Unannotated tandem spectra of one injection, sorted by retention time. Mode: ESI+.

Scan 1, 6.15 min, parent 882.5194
+++, > 33 %:
882.521
++, 8–33 %:
867.486
+, ≤ 8 %:
866.486,147.068,129.103,138.055,129.054,880.499,412.325,256.138,108.089,827.163,264.045,880.823,105.069,140.106,218.143,253.196,86.094,121.084,710.887,846.836,811.892,182.100,343.216,817.380,120.083,184.074

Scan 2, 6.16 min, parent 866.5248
+++, > 33 %:
866.525
+, ≤ 8 %:
514.326,136.076,116.071,215.139,864.504,245.133,129.102,213.163,185.167,384.328,355.229,86.098,252.135,515.338,510.294,300.195,187.144,385.277,101.073,356.152,818.005,91.059,143.125,616.318,184.071,855.405,737.918

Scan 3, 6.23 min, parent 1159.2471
+++, > 33 %:
228.137,1084.646,673.385,971.554,1159.244,900.507,772.457,972.551,674.395,117.103,487.327,147.111,655.343,211.103,616.366,471.223
++, 8–33 %:
260.195,229.135,757.390,1154.224,1074.990,542.256,1075.479,1140.020,712.361,543.262,141.072,952.963

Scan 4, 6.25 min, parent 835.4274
+++, > 33 %:
245.128,509.273,217.133,265.151,510.280
++, 8–33 %:
344.198,201.123,173.129,246.131,247.143,629.825,86.097,282.177,120.080,510.752,658.302,703.852,430.195,623.308,121.084,511.267,630.320,345.201,166.085,703.358,183.111
+, ≤ 8 %:
136.078,559.226

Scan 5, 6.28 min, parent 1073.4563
+++, > 33 %:
116.071,1070.688,136.076,129.102
++, 8–33 %:
1071.201,187.142,1070.966,217.130,263.141,1070.436,1069.493,137.079,157.101,120.084,1066.204,1068.946,1071.710,193.076,215.145,1068.693,360.195,1065.945,885.201,1066.009,1066.771,1047.359,1070.827,159.078

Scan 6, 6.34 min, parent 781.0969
+++, > 33 %:
356.227,129.104,540.291,418.265,216.137
++, 8–33 %:
347.228,244.090,467.266,652.367,186.083,596.337,133.063,306.141,704.402,160.095,765.427,357.223,331.219,722.420,260.198,118.090,328.205,596.850,179.099,723.424,209.089,287.160,498.245

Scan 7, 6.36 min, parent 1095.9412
+++, > 33 %:
822.455,821.950,822.957,229.120,375.187
++, 8–33 %:
276.135,258.108,763.928,357.175,823.452,213.160,120.079,584.337,129.102,185.167,230.116,1008.571,247.124,763.428,909.501,504.785,911.500,405.177,326.170,455.256,823.970,372.220,684.889

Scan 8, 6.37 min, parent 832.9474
+++, > 33 %:
832.944,129.102,185.164,120.079,726.867
++, 8–33 %:
86.096,229.119,756.396,452.290,143.037,710.378,397.169,276.147,240.134,213.162,165.104,130.102,405.169,727.373,470.298,584.337,175.125,121.082,242.114,339.208,585.352,357.179,560.956

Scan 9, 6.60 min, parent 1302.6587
+++, > 33 %:
1302.657,781.407,668.322,326.168,1056.539,928.474,551.245,1185.578
++, 8–33 %:
763.400,1059.566,669.326,1060.578,782.407,929.479,357.172,1187.576,569.256,735.400,538.320,454.230,1186.612,539.288,539.322,1057.541,426.234,276.129,734.408,258.109

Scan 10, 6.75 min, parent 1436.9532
+++, > 33 %:
1436.948,229.154,1398.589,1398.912,116.070,187.144
++, 8–33 %:
1399.568,1398.954,1399.298,120.079,1399.634,86.100,1123.340,1401.626,1392.936,1431.628,272.164,334.152,1361.531,1431.923,136.075,201.119,1345.015,1351.582,55.991,98.026,1355.265,125.070

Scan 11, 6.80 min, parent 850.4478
+++, > 33 %:
276.134,229.119,120.080,326.175,538.315,211.102,358.135,265.115,357.170,425.233,102.079,405.181,129.097,116.069,398.246,667.884,121.097,165.096,409.157
++, 8–33 %:
185.129,157.138,230.115,343.156,243.098,186.118,375.185,505.223,118.090

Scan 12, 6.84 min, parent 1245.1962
+++, > 33 %:
237.122,1206.856,116.072,1245.191
++, 8–33 %:
1091.276,86.099,1245.210,229.153,1206.516,265.116,187.140,260.190,239.138,136.073,1144.490,230.157,1164.575,138.059,1207.157,117.073,1153.562,1172.848,352.148,204.084,238.124,1106.394,1195.515,1165.784

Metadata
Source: Solanum tuberosum
MS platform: maXis Impact
Strain: Russet Burbank
Material: potato tuber
Method: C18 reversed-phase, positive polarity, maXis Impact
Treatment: Microwaved
Flesh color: White
Data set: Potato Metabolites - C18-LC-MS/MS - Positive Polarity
